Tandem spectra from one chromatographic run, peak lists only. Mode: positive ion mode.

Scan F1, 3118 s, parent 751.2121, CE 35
mz  RA
271.0927  811
503.2269  118
519.1160  1000
520.1243  44

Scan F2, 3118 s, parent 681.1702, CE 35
mz  RA
286.1337  95
301.1562  1000
463.1566  48
505.1547  36
549.1769  520
595.0741  64

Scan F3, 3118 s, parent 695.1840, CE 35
mz  RA
299.1084  56
300.2530  85
301.2001  34
315.1360  1000
316.1905  828
317.2249  533
478.3644  40
479.3099  32
520.2128  38
521.2429  55
563.2115  150
564.1897  379
565.2722  610
610.1535  50
611.2613  116
653.3757  32
679.1357  36

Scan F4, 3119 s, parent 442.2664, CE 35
mz  RA
201.8708  196
239.0404  102
252.1449  154
265.1570  223
271.1945  191
306.3630  143
310.2821  196
315.8144  182
356.4321  223
359.7531  156
367.8669  1000
382.7885  275
385.8513  263
396.3000  168
398.3542  533
401.2006  116
405.8857  263

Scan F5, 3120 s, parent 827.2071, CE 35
mz  RA
271.0675  513
291.1666  38
433.1473  88
519.1323  1000
579.2579  63
651.2112  36

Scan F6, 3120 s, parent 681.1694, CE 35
mz  RA
258.1570  31
286.0926  95
301.0714  1000
463.1068  48
505.1879  34
549.2216  518
595.1900  60

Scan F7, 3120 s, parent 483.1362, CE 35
mz  RA
162.2060  30
162.9240  30
242.9863  30
257.1440  38
289.2210  47
303.1438  122
333.3402  32
335.3477  55
338.9953  164
355.2644  36
365.7873  61
396.9268  86
425.3465  38
430.5164  33
438.3265  67
439.3115  379
447.2588  188
464.2647  597
465.2820  1000
466.1959  31
471.4043  51
475.0402  68

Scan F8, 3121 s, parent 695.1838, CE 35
mz  RA
299.0837  67
300.1201  94
301.1851  37
315.1551  1000
316.1402  854
317.1985  569
478.1929  39
479.2166  64
520.3127  46
521.1649  44
547.2745  35
563.2142  154
564.2750  309
565.2928  609
610.1270  50
611.1117  122
653.2564  31
679.3912  42

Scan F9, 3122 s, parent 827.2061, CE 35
mz  RA
271.0662  567
291.0874  40
433.1545  71
519.1427  1000
579.1918  55
651.2159  40

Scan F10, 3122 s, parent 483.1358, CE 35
mz  RA
256.1576  65
262.1217  75
289.0400  94
303.2679  265
358.3943  72
393.3796  89
396.8175  135
408.9798  81
421.0990  70
422.2878  143
424.4071  88
436.6837  70
438.2170  386
439.2448  580
446.2917  70
447.2623  165
450.3408  99
452.2053  155
453.4500  150
462.2731  94
464.2527  466
465.1638  1000

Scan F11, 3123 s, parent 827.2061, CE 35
mz  RA
271.0852  458
291.1860  36
433.1176  60
519.1660  1000
520.2517  37
579.1522  46
651.2164  32

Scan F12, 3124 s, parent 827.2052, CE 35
mz  RA
271.1048  555
291.2270  42
433.1755  60
519.1613  1000
579.2382  61
651.1509  42

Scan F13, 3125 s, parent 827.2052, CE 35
mz  RA
271.1266  472
291.1176  41
433.2182  58
519.1547  1000
520.1254  32
579.2202  50
651.1533  35

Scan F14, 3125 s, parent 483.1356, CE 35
mz  RA
213.2698  55
269.2325  68
277.9680  60
295.0342  69
303.1027  146
308.2740  67
333.2290  55
335.0193  55
379.2359  132
381.4217  131
397.2936  55
412.2826  55
437.1546  59
438.2183  69
439.3249  281
446.7642  101
450.2837  60
464.2970  1000
465.2811  895
467.4622  74
469.5236  151
473.7055  76

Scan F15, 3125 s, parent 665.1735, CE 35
mz  RA
271.0832  1000
533.1622  597

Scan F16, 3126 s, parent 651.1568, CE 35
mz  RA
271.1119  1000
433.1238  48
475.2285  33
519.1744  630
565.1888  60

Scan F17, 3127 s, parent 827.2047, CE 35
mz  RA
271.0939  464
291.2095  38
433.1206  55
519.1559  1000
579.2415  43
651.2458  31

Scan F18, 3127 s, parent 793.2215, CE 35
mz  RA
271.0535  762
433.2048  96
475.2701  35
519.1562  1000
545.3141  40

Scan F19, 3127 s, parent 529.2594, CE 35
mz  RA
251.1693  49
261.2243  226
356.7968  32
382.2164  75
400.2977  74
432.1096  34
443.2106  46
471.3605  848
485.4160  48
497.4295  33
511.3597  1000
512.3581  74

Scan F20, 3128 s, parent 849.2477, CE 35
mz  RA
271.1378  363
433.1872  64
519.1675  1000
565.2835  113
583.3129  95
787.2733  204
812.7265  36
830.5798  79
831.2425  419

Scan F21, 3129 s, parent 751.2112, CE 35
mz  RA
271.1003  753
433.0812  80
475.2217  32
503.3019  65
519.1605  1000
665.2593  37

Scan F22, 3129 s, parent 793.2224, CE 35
mz  RA
271.0850  751
433.1353  83
519.1605  1000
545.2792  52
707.2538  30

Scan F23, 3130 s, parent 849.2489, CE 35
mz  RA
271.1563  375
433.1880  62
519.1450  1000
565.2985  90
583.2714  69
763.0818  33
786.6401  34
787.3203  218
813.0627  49
830.6631  153
831.3114  508

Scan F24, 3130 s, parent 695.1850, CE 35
mz  RA
299.1076  64
315.1392  1000
477.2134  40
519.2518  35
563.1671  485
609.2349  75

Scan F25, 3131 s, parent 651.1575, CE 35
mz  RA
271.1237  1000
433.1863  50
475.2237  41
519.1498  635
565.1184  56

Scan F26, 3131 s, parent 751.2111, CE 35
mz  RA
271.0793  733
301.2272  42
433.0766  72
475.2472  35
503.2422  60
519.1707  1000
665.1717  38

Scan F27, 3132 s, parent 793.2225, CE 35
mz  RA
271.0715  791
433.1118  99
475.2025  36
519.1415  1000
545.3630  48
707.1855  32

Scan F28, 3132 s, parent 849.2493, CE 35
mz  RA
271.0720  410
433.1695  50
519.1855  1000
565.1851  87
583.3326  72
787.3188  211
813.1559  76
830.5285  85
831.2184  541

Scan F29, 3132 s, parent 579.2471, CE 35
mz  RA
252.2334  93
310.2419  80
357.1606  649
441.1839  533
459.2825  305
477.1824  128
495.2914  53
543.1520  121
561.2287  1000

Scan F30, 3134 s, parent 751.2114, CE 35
mz  RA
271.1160  725
301.1902  57
433.2274  63
475.2200  34
503.2878  64
519.1654  1000
665.2529  33

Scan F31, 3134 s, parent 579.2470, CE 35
mz  RA
252.1747  94
310.1464  55
357.1429  680
441.1973  585
459.2421  307
477.2870  122
495.2311  40
515.2880  32
543.2619  108
561.3041  1000

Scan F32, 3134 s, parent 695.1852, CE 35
mz  RA
299.1041  65
315.2159  1000
447.1948  43
563.2104  531
609.1591  49
662.2478  49

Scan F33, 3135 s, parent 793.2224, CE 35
mz  RA
271.0756  683
272.0911  43
433.1576  86
475.2075  36
519.1599  1000
520.1525  121
545.1994  49

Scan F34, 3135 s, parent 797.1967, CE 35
mz  RA
271.0575  509
433.0988  71
519.1597  1000
549.3074  35
651.1719  45

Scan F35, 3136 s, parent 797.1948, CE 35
mz  RA
261.1931  35
271.0745  501
433.1550  66
519.1447  1000
549.2695  46
651.3117  39

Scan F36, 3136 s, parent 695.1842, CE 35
mz  RA
299.1611  66
315.1440  1000
447.2270  37
563.1613  500

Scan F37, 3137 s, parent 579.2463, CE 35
mz  RA
252.2028  99
310.1891  76
357.1423  752
441.1154  607
459.2441  322
477.2469  171
495.2394  43
543.1367  113
561.2612  1000

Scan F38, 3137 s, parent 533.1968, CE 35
mz  RA
271.0371  1000
278.1141  177
323.9996  204
342.0710  262
349.0367  160
409.2313  439
424.7375  296
445.3535  303
461.3713  211
463.8344  271
471.5351  186
487.6796  330
489.4377  228
491.1894  245
496.7531  195
503.4295  564
515.2674  949
516.2590  161
523.8505  296

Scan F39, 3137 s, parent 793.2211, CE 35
mz  RA
271.0712  665
272.1575  76
433.1196  85
475.1705  31
519.1321  1000
520.1235  142
545.2515  56

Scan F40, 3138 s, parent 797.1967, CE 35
mz  RA
261.0982  33
271.0688  504
433.1996  68
519.1777  1000
549.2392  56
651.2247  47

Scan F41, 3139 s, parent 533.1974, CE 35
mz  RA
202.0725  154
271.1636  409
282.3035  336
301.0537  322
341.1904  220
403.3000  496
404.1275  204
406.3458  198
409.3391  154
412.7171  153
426.4796  234
435.1509  212
441.2230  227
463.1668  328
470.9566  154
481.3102  183
481.9843  279
489.2725  470
515.4067  1000
519.2870  183
520.0601  198
523.8575  519

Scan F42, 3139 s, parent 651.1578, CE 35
mz  RA
271.1176  1000
272.1438  52
433.1539  44
475.1904  44
519.1670  703
520.2939  54
565.1453  69

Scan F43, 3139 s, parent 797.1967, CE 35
mz  RA
261.1615  31
271.0874  434
433.1120  53
475.2552  31
519.1802  1000
520.1885  60
549.1824  47
651.2422  39

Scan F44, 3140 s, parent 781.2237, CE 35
mz  RA
258.1138  32
286.0963  74
301.1075  699
463.1876  81
505.1224  42
533.3065  55
549.2307  1000
695.1851  42

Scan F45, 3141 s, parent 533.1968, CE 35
mz  RA
222.2720  115
271.1462  606
300.1052  328
371.0894  94
375.0649  70
400.2876  148
402.3583  126
420.8812  93
433.4560  93
457.9647  191
461.3740  115
477.3090  368
497.5141  148
499.2352  137
503.2318  156
511.3511  126
515.4428  1000
516.4326  104
519.3011  136
528.1862  176

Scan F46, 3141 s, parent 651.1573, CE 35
mz  RA
271.1182  1000
272.1211  89
433.1452  49
475.1871  43
519.1943  705
520.1893  81
565.1240  70

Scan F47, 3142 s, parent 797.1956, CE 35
mz  RA
261.2018  34
271.1232  445
433.2037  58
519.1531  1000
520.2792  36
549.1933  45
651.1830  41

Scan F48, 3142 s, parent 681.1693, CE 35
mz  RA
286.1345  112
301.1204  1000
463.1663  46
505.1991  38
549.1761  557
595.1867  64

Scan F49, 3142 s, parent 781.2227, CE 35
mz  RA
258.1675  36
286.1354  68
301.1239  715
463.1797  93
505.2415  42
533.2923  38
549.1495  1000
695.2549  32

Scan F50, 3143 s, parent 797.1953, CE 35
mz  RA
271.1050  434
433.1721  50
519.1489  1000
520.2628  30
549.1760  44
651.2430  39

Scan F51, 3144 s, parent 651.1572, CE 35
mz  RA
271.1344  1000
272.2017  52
433.1520  46
475.2030  36
519.1791  695
520.2132  57
565.1635  63

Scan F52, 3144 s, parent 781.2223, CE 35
mz  RA
258.1050  34
286.1692  66
301.1205  723
463.1630  93
505.2062  50
533.2639  36
549.1133  1000
695.2196  43

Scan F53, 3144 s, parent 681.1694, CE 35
mz  RA
286.0645  85
301.1262  1000
463.1183  49
505.2336  38
549.1252  490
595.1885  61

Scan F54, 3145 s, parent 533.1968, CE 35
mz  RA
229.2810  120
237.0021  106
240.7833  135
261.1423  185
271.0620  312
286.2414  127
322.1226  104
357.4350  154
404.1672  290
428.0776  104
431.1039  200
453.1544  112
455.3633  212
463.2107  120
490.5025  104
498.4009  120
504.3570  132
511.2015  116
515.6027  208
516.3325  520
517.5462  139
524.9571  1000

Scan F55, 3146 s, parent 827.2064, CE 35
mz  RA
271.1517  626
291.1201  35
313.1606  34
433.1591  59
519.2139  1000
561.3073  31
579.2712  75
651.2556  51

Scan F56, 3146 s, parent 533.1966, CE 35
mz  RA
252.9055  119
268.0745  101
270.8740  161
272.2883  119
310.0169  100
327.0704  218
383.1642  148
404.2106  128
418.4865  148
442.5282  110
472.2980  147
474.5107  100
481.3594  129
490.1737  353
495.9260  148
498.9817  119
511.6635  287
513.3732  362
516.3355  1000
517.2379  228
519.2524  405
521.6153  119

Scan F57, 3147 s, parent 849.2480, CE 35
mz  RA
271.1903  376
433.2083  56
519.1938  1000
520.2657  67
565.2172  42
583.3339  52
787.2147  163
813.2328  43
831.1427  469
832.2819  45

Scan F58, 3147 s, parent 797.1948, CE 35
mz  RA
261.1393  32
271.0820  484
272.0704  289
273.1226  45
433.0309  30
434.1125  51
519.1596  577
520.1489  1000
521.1465  235
549.4252  40
550.3352  58
780.1953  30

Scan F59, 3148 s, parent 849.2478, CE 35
mz  RA
271.0924  378
433.1935  41
519.1359  1000
520.2491  45
565.2627  58
583.2343  52
787.3006  135
813.2245  56
831.1755  446

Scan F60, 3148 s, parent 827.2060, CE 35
mz  RA
271.0809  668
291.1159  64
433.3139  52
519.1271  1000
579.1567  120
651.2339  35
741.0621  46
808.2189  37
809.2916  74

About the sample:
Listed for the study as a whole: Petroselinum crispum, blank sample
Acquired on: LTQ-FT (Thermo Fisher Scientific)
Run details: cultivar: Paramount; tissue: shoot; treatment: cultivation shelf grown; organism: Petroselinum crispum
Dataset: LC-MS analysis of parsley
